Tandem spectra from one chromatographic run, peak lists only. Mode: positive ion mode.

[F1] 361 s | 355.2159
[107.070 | 999 / 107.087 | 604 / 187.030 | 674 / 223.113 | 581 / 223.175 | 651 / 249.189 | 685 / 296.293 | 616 / 315.156 | 709 / 315.979 | 604 / 353.204 | 697]

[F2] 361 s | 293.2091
[91.055 | 374 / 107.085 | 356 / 119.082 | 330 / 137.131 | 313 / 153.022 | 313 / 155.138 | 408 / 251.124 | 304 / 261.102 | 400 / 275.189 | 348 / 293.208 | 999]

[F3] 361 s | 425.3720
[149.099 | 218 / 229.043 | 179 / 297.142 | 176 / 308.297 | 324 / 322.312 | 999 / 323.317 | 341 / 357.155 | 215 / 362.342 | 208 / 397.190 | 190 / 425.375 | 443]

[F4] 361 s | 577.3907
[146.098 | 148 / 210.123 | 148 / 235.142 | 165 / 349.185 | 155 / 360.092 | 143 / 431.909 | 143 / 550.817 | 175 / 551.966 | 210 / 564.763 | 148 / 577.389 | 999]

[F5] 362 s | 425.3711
[118.053 | 148 / 121.104 | 115 / 322.311 | 999 / 323.315 | 464 / 353.115 | 118 / 376.262 | 145 / 379.180 | 168 / 396.848 | 148 / 406.221 | 125 / 408.706 | 136]

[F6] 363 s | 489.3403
[89.064 | 165 / 243.151 | 160 / 383.160 | 272 / 384.021 | 163 / 394.198 | 192 / 419.244 | 174 / 420.180 | 195 / 422.189 | 180 / 443.187 | 165 / 489.341 | 999]

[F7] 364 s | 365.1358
[95.089 | 45 / 125.107 | 50 / 143.063 | 46 / 185.021 | 41 / 285.170 | 54 / 301.886 | 43 / 314.204 | 46 / 318.236 | 43 / 322.314 | 124 / 365.137 | 999]

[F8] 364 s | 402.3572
[140.036 | 44 / 283.264 | 999 / 284.265 | 181 / 400.187 | 44 / 402.360 | 878]

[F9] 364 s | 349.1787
[95.087 | 453 / 149.128 | 407 / 160.130 | 492 / 251.209 | 438 / 301.761 | 415 / 304.226 | 446 / 305.244 | 430 / 310.152 | 500 / 314.035 | 461 / 349.177 | 999]

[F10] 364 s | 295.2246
[135.149 | 341 / 158.191 | 418 / 191.053 | 325 / 207.062 | 333 / 221.113 | 325 / 250.060 | 364 / 274.142 | 426 / 277.220 | 333 / 293.211 | 999 / 295.221 | 550]

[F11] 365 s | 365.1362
[224.774 | 86 / 266.721 | 90 / 280.158 | 92 / 307.224 | 93 / 319.180 | 102 / 325.167 | 99 / 327.186 | 107 / 338.203 | 107 / 363.220 | 90 / 365.139 | 999]

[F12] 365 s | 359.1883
[118.051 | 384 / 148.989 | 782 / 175.157 | 377 / 257.168 | 328 / 260.139 | 419 / 267.179 | 328 / 317.810 | 335 / 329.276 | 314 / 357.269 | 999 / 359.188 | 587]

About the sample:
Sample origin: Homo sapiens
Instrument: maXis
Method: C18 reverse phase, ESI positive, maXis
Clinical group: healthy
Extract: ethanol-water (1:1)
Material: hand skin swab
Study: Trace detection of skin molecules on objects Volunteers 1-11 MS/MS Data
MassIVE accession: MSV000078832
